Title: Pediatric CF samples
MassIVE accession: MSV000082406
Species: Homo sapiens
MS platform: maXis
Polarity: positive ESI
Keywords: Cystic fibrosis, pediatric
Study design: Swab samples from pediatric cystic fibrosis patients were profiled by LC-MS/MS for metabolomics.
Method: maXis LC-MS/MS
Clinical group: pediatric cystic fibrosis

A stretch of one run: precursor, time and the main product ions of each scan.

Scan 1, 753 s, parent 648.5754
#Ion m/z;rel. int.
255.230;220
256.238;32
283.262;80
297.275;48
319.187;31
337.102;1000
338.107;107

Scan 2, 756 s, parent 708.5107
#Ion m/z;rel. int.
153.091;49
267.162;35
361.234;43
365.135;1000
366.140;298
495.267;388
496.266;106
551.327;546
552.331;238
553.344;35
607.388;528
608.391;249
609.391;74
663.452;379
664.455;267
665.447;57
705.567;30
706.640;36

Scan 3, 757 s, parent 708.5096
#Ion m/z;rel. int.
86.096;35
95.103;34
141.135;31
165.112;31
167.110;44
183.102;36
216.189;33
220.130;33
223.121;35
256.233;32
267.157;70
279.152;33
335.220;42
365.135;1000
366.140;214
367.142;69
383.155;32
397.269;33
411.372;53
439.201;112
455.266;31
495.269;508
496.264;203
496.488;33
551.327;892
552.334;312
553.353;44
554.388;61
607.392;757
608.393;417
609.396;162
663.455;920
664.392;36
664.456;348
665.464;106
687.450;38

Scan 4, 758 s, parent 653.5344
#Ion m/z;rel. int.
195.100;34
337.104;1000
338.108;171
651.553;124
653.533;230

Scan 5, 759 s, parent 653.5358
#Ion m/z;rel. int.
151.112;42
337.103;1000
338.109;253
651.552;166
653.533;292

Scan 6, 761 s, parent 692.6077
#Ion m/z;rel. int.
98.980;50
107.058;56
117.092;66
162.105;52
177.163;72
197.140;40
226.949;60
255.232;1000
256.233;213
267.117;47
283.262;342
284.265;105
291.220;43
292.212;47
296.989;38
297.278;279
298.282;120
309.279;51
325.237;58
353.238;42
375.290;40
395.292;49
455.297;43
466.299;39
524.840;39
531.436;50
538.786;40
557.693;50
583.888;44
612.441;46
627.436;47
667.795;58
668.608;41
689.498;49
689.531;46
690.560;94

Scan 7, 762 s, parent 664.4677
#Ion m/z;rel. int.
108.082;78
115.074;75
117.093;88
125.095;73
146.101;75
157.103;65
175.134;113
204.152;77
226.952;126
243.170;59
255.226;62
282.116;62
283.210;64
298.295;71
311.290;63
312.313;76
351.347;68
365.133;175
389.255;59
409.764;100
439.208;298
440.216;85
495.265;1000
496.270;272
496.320;116
505.334;97
551.330;605
552.331;258
561.360;72
563.375;164
607.386;283
608.389;311
621.410;104
648.583;68
662.473;68
664.461;101

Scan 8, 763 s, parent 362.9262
#Ion m/z;rel. int.
91.056;52
105.034;1000
140.087;69
158.965;52
163.077;303
164.078;47
176.102;57
179.066;46
322.169;52

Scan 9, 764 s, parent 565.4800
#Ion m/z;rel. int.
158.962;183
167.014;46
178.167;62
251.119;64
254.292;74
264.192;62
265.265;50
282.272;70
282.307;112
283.285;92
297.297;63
303.304;47
309.268;51
309.322;49
310.317;57
337.100;47
563.467;66
565.483;1000

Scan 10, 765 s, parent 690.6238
#Ion m/z;rel. int.
121.093;92
157.126;105
175.144;74
181.123;71
255.231;645
256.229;96
259.244;69
261.249;69
269.255;69
275.223;76
283.263;639
293.202;80
297.281;315
298.282;178
311.196;85
321.240;69
339.320;97
379.257;80
403.233;127
403.293;142
415.260;117
438.802;115
444.318;101
485.388;116
583.378;69
658.480;78
670.463;69
686.438;87
686.802;371
687.141;530
687.458;1000
687.559;99
687.805;493
688.125;310
688.456;209
688.531;167

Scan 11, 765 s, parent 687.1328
#Ion m/z;rel. int.
87.044;48
99.081;44
117.090;170
157.121;70
175.129;63
186.126;91
206.143;36
215.155;37
231.159;34
233.171;118
244.166;41
273.182;41
283.264;70
302.207;43
331.204;40
380.246;43
387.232;62
389.253;73
409.259;74
409.774;38
438.789;45
447.292;144
466.289;37
503.320;36
505.328;129
506.334;35
554.397;39
563.377;145
564.383;55
603.415;51
621.416;190
679.456;82
680.464;86
685.433;1000
685.536;53
687.135;312

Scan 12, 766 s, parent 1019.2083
#Ion m/z;rel. int.
101.097;141
117.094;117
144.109;103
157.121;113
175.132;214
233.174;309
235.157;208
273.193;215
291.219;125
301.230;110
302.203;159
331.227;108
351.257;104
352.900;130
360.778;114
389.253;105
485.841;120
505.333;162
533.331;104
563.374;132
621.419;176
679.456;245
737.504;152
795.535;166
796.541;142
1014.256;126
1014.746;132
1015.220;143
1015.746;173
1015.968;104
1016.230;665
1016.545;111
1016.728;901
1016.814;182
1017.228;801
1019.206;1000

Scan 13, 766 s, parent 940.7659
#Ion m/z;rel. int.
125.055;81
133.099;68
155.099;68
177.111;65
207.101;62
216.179;73
226.946;91
227.232;61
281.248;64
283.262;1000
284.263;182
285.305;78
295.222;67
309.262;65
315.293;120
323.228;73
333.197;63
349.225;68
385.253;59
413.380;75
414.375;85
415.401;61
459.352;67
465.379;70
504.691;80
622.597;66
645.405;75
715.567;62
759.576;66
775.495;61
807.959;78
924.150;63
937.800;88
938.706;153
938.788;157
940.762;644

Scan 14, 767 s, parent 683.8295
#Ion m/z;rel. int.
117.092;915
118.095;209
157.120;326
175.132;970
186.121;367
233.173;1000
273.178;229
291.219;350
313.197;211
331.204;251
337.107;230
338.105;318
365.139;685
366.137;489
367.144;212
371.241;267
389.250;526
409.265;468
438.289;305
447.294;859
448.300;282
467.306;362
496.335;234
505.333;755
506.336;224
563.376;786
564.380;250
607.387;256
608.393;457
621.420;635
622.418;264
663.452;598
664.452;676
665.453;293
679.460;496
680.470;241

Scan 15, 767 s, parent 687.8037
#Ion m/z;rel. int.
117.091;156
157.121;138
175.133;203
186.122;90
215.164;113
233.172;124
283.262;142
297.279;116
313.197;75
371.240;104
389.248;194
390.258;76
409.268;110
429.277;74
437.276;82
438.286;102
438.791;71
447.290;152
467.310;93
467.808;135
496.827;144
505.331;107
506.335;77
525.346;91
525.845;116
554.889;70
563.373;168
564.375;84
565.377;76
583.891;71
621.430;94
622.425;105
679.468;84
680.461;118
685.435;1000
687.800;273

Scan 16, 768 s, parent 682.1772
#Ion m/z;rel. int.
108.086;32
115.076;36
117.092;163
157.122;40
175.133;190
176.135;39
186.123;46
233.175;136
273.167;35
291.215;115
331.209;38
337.104;489
338.108;129
365.134;1000
366.135;272
367.144;42
380.249;44
389.246;88
447.290;126
448.293;31
467.302;32
505.332;112
551.326;30
563.373;69
564.382;43
607.390;136
608.391;73
609.392;44
612.405;31
621.415;121
663.450;298
664.459;142
665.456;51
679.468;82

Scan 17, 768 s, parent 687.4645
#Ion m/z;rel. int.
115.075;73
117.090;150
157.122;134
175.134;91
186.128;78
215.147;49
233.173;104
234.174;53
244.164;89
247.826;53
297.275;45
302.208;57
313.192;55
331.210;53
389.248;120
409.271;72
438.289;166
438.786;115
447.292;230
448.290;55
467.308;161
496.321;95
505.333;126
506.332;65
516.339;58
545.873;49
561.355;77
563.375;145
564.376;56
621.422;262
622.418;77
679.458;120
680.464;76
685.431;1000
685.560;54
687.472;295

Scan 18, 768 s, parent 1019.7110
#Ion m/z;rel. int.
117.092;198
147.127;63
175.134;165
186.123;148
215.135;96
233.175;133
234.178;89
244.157;89
255.233;63
273.199;119
302.702;70
311.715;67
331.226;70
332.221;80
340.732;66
389.277;75
390.257;78
418.793;78
476.336;72
621.407;84
622.423;81
678.438;72
679.443;123
680.445;111
737.512;200
853.581;64
854.590;72
970.672;67
1015.611;68
1015.743;181
1016.224;465
1016.731;1000
1017.232;597
1017.731;172
1017.842;108
1019.707;799

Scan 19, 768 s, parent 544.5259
#Ion m/z;rel. int.
95.083;102
193.003;62
217.194;63
233.073;58
255.230;65
269.863;69
283.092;49
283.214;71
283.259;1000
284.264;208
285.268;94
294.060;70
297.981;54
311.253;62
337.068;46
337.103;138
342.999;68
352.971;73
410.045;53

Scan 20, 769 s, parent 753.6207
#Ion m/z;rel. int.
151.101;69
153.097;84
165.088;76
166.101;87
173.134;71
189.165;80
203.153;77
243.212;84
261.224;81
262.267;84
283.260;705
284.264;211
285.264;147
311.289;94
312.300;132
330.235;66
337.106;100
361.278;90
412.356;105
413.259;93
413.373;77
416.198;74
437.334;77
440.308;80
619.494;70
641.938;82
686.465;128
687.491;69
699.468;83
737.476;80
749.579;94
750.641;82
751.539;101
751.607;84
751.645;187
753.616;1000

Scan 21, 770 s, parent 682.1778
#Ion m/z;rel. int.
115.076;51
117.091;177
157.121;50
175.132;151
186.123;89
215.151;39
233.174;199
251.188;33
273.187;38
291.216;47
337.105;555
338.107;141
360.247;37
365.135;1000
366.137;320
367.141;55
389.248;126
390.251;35
409.264;84
409.764;41
447.293;117
467.311;45
496.330;42
505.333;103
506.341;39
551.333;49
563.376;102
564.384;31
607.391;124
608.389;35
621.422;130
622.422;41
663.452;216
664.452;90
665.463;35
679.463;102

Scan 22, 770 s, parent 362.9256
#Ion m/z;rel. int.
90.975;51
105.033;1000
106.039;166
107.043;72
123.039;82
138.017;84
149.024;71
158.964;127
163.075;359
163.111;51
164.078;172
165.079;54

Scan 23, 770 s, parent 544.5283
#Ion m/z;rel. int.
95.077;53
132.971;46
150.975;94
204.982;60
255.222;70
283.066;53
283.260;1000
284.263;226
284.300;50
286.279;50
337.101;112
365.131;65
365.289;57
506.434;45

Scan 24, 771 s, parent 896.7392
#Ion m/z;rel. int.
111.121;86
113.132;148
117.087;93
121.102;73
130.080;92
146.101;72
175.134;88
182.931;76
185.120;76
213.165;86
217.155;85
226.963;79
233.172;72
239.148;103
257.185;91
283.262;1000
284.264;245
285.244;85
285.853;92
327.296;88
363.908;109
395.364;113
413.331;73
413.370;134
421.348;83
466.293;76
493.848;79
501.384;75
615.463;102
737.511;89
795.552;73
843.615;86
893.695;99
893.748;88
894.682;142
896.739;782

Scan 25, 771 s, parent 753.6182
#Ion m/z;rel. int.
89.058;135
109.063;94
135.005;73
174.143;133
177.159;80
181.165;70
187.148;76
195.120;70
218.913;75
233.179;90
243.937;74
269.251;77
275.272;72
283.185;72
283.261;388
284.262;269
309.293;97
311.290;77
312.277;77
333.353;74
365.134;110
385.305;80
399.221;96
411.374;91
469.322;100
472.309;87
495.370;77
554.867;96
612.418;90
688.607;88
750.600;100
750.702;111
751.542;115
751.630;131
751.651;152
753.622;1000

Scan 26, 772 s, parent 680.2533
#Ion m/z;rel. int.
115.077;39
117.092;165
157.121;42
175.134;80
233.175;70
337.104;465
338.106;108
365.135;1000
366.139;217
367.143;36
389.249;51
447.293;41
448.290;31
495.261;84
496.328;31
505.333;88
551.322;89
552.330;38
563.377;89
607.391;64
608.399;36
621.420;40
663.448;45

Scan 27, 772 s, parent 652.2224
#Ion m/z;rel. int.
337.103;1000
338.108;251
339.109;54

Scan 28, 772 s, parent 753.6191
#Ion m/z;rel. int.
87.047;64
124.084;53
151.115;86
167.111;54
173.118;49
185.133;52
189.130;50
195.969;51
201.180;57
231.165;58
255.213;80
262.252;55
270.251;52
283.260;339
284.267;83
287.191;49
291.213;52
306.066;59
311.294;89
378.820;76
393.879;52
398.361;54
409.768;73
415.347;60
417.219;56
469.289;79
507.340;53
574.565;72
621.427;50
622.410;51
685.404;63
749.635;59
750.591;49
751.599;208
751.658;153
753.615;1000

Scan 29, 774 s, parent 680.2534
#Ion m/z;rel. int.
115.074;51
117.091;124
175.132;38
233.177;52
337.102;490
338.109;114
365.135;1000
366.138;180
367.139;33
389.253;61
447.295;107
448.294;30
495.265;37
505.333;97
551.329;31
563.376;69
621.416;91

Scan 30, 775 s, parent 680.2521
#Ion m/z;rel. int.
87.045;48
115.076;59
117.091;91
157.122;64
175.132;71
233.176;57
291.218;32
337.104;469
338.106;115
365.135;1000
366.138;319
389.249;53
447.290;97
448.298;37
505.331;84
551.323;41
563.374;57
607.394;33
621.413;66

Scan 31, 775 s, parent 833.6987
#Ion m/z;rel. int.
109.103;82
115.090;82
117.090;155
133.080;114
157.107;103
162.130;87
175.129;173
226.952;98
233.174;100
233.265;83
239.253;109
243.132;103
244.167;96
251.104;90
252.195;101
273.185;95
278.225;90
289.212;92
291.220;112
309.226;82
311.291;946
353.305;86
365.148;87
387.297;110
411.401;106
467.819;86
469.270;89
519.288;89
547.411;252
549.426;764
673.516;117
732.549;90
762.642;97
831.094;98
831.674;393
833.692;1000

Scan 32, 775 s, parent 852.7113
#Ion m/z;rel. int.
95.045;93
115.076;103
117.090;73
135.115;76
172.978;73
175.130;71
211.137;67
215.179;65
226.951;182
249.106;65
253.150;62
259.172;69
283.258;1000
284.267;163
307.232;71
337.106;62
343.220;91
352.221;66
377.267;88
385.277;70
385.303;62
404.337;66
419.155;68
459.366;78
476.337;63
511.419;94
511.909;102
543.456;83
547.350;88
565.419;141
581.412;73
659.456;87
732.533;91
802.879;63
849.677;271
850.693;186

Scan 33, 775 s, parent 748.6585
#Ion m/z;rel. int.
117.091;57
143.105;98
184.076;107
226.950;125
258.147;72
269.208;56
269.251;109
283.267;216
284.263;55
311.248;77
311.296;1000
312.292;124
313.300;130
325.216;53
335.297;67
337.109;73
337.239;56
338.843;60
351.210;78
353.344;53
375.260;58
380.746;57
399.356;57
469.784;81
482.380;66
489.357;57
543.513;52
552.433;54
583.574;68
621.426;57
670.434;55
744.608;65
745.565;150
746.500;104
746.573;187
746.853;64

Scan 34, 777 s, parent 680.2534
#Ion m/z;rel. int.
117.090;81
175.134;70
233.172;55
291.216;31
337.103;407
338.110;100
365.135;1000
366.136;294
367.144;55
389.250;38
447.294;86
505.334;78
563.373;83
564.378;31
621.418;55

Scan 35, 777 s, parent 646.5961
#Ion m/z;rel. int.
84.078;114
85.103;67
101.055;63
132.071;56
149.042;67
151.055;64
176.139;74
253.983;69
255.229;142
263.952;56
271.254;70
276.276;64
281.254;54
283.264;317
284.263;75
297.278;655
298.276;159
311.291;213
312.300;98
317.868;62
319.186;84
337.103;1000
338.107;108
366.128;55
413.381;71
438.798;91
447.289;58
526.367;72
535.494;56
553.878;58
580.499;54
598.462;61
621.409;78
641.936;59
643.467;72
643.530;66

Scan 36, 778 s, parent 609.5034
#Ion m/z;rel. int.
82.073;83
90.975;66
97.098;86
144.001;74
162.098;73
203.151;53
209.086;110
210.081;54
213.147;55
226.945;54
265.256;50
267.159;52
270.979;74
281.243;86
282.316;54
283.259;148
296.205;72
309.276;51
337.100;79
349.165;68
373.192;95
383.362;75
409.305;84
426.284;87
463.326;80
552.288;62
565.647;56
570.194;59
584.377;59
606.512;141
606.594;56
607.436;89
607.522;773
607.650;49
609.504;1000

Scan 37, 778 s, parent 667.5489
#Ion m/z;rel. int.
108.090;103
117.086;67
121.099;128
155.108;87
157.086;58
158.960;77
175.023;61
181.100;86
189.161;63
194.197;80
226.944;177
239.989;71
241.105;70
269.131;59
270.273;75
298.278;63
305.237;108
309.265;76
325.195;71
337.099;116
350.314;71
353.070;78
364.243;76
365.127;183
389.256;87
411.370;63
438.285;75
496.819;87
579.512;76
587.723;62
601.469;73
665.431;62
665.482;61
665.527;164
665.568;465
667.550;1000

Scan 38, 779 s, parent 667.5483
#Ion m/z;rel. int.
90.978;69
128.880;50
134.104;88
137.097;120
139.111;67
149.133;98
167.141;76
187.168;79
200.953;55
225.111;69
226.957;62
231.152;54
233.173;55
254.292;51
275.275;48
293.229;66
299.275;50
303.226;62
309.163;57
317.264;67
317.897;72
325.197;67
327.208;56
328.994;62
342.163;49
353.219;65
359.230;49
399.312;57
426.308;51
438.787;54
525.349;60
541.434;56
650.649;55
664.550;60
665.567;370
667.549;1000

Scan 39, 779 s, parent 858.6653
#Ion m/z;rel. int.
115.076;281
117.091;345
177.107;215
189.115;215
211.170;192
215.141;177
227.177;174
233.170;411
234.164;199
302.712;235
303.223;258
331.235;220
350.230;176
360.244;169
363.916;176
368.396;192
386.813;209
407.364;238
409.770;281
447.284;205
460.657;189
483.351;223
498.344;185
505.305;310
545.473;218
563.382;396
695.992;220
696.607;248
721.611;317
737.504;243
796.539;345
803.870;181
855.699;251
855.972;215
856.643;212
858.659;1000

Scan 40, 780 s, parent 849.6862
#Ion m/z;rel. int.
89.062;56
109.101;69
125.066;43
145.097;44
156.100;39
157.105;70
166.124;50
175.131;57
207.169;38
208.146;45
226.951;57
269.219;43
283.263;1000
283.345;54
284.263;175
285.217;38
339.308;45
353.229;40
413.374;42
415.251;38
430.101;38
506.325;53
509.400;39
523.389;62
538.336;45
550.434;58
570.452;39
593.464;39
646.532;40
722.436;39
731.609;41
778.472;38
846.698;43
847.661;158
847.749;49
849.690;263
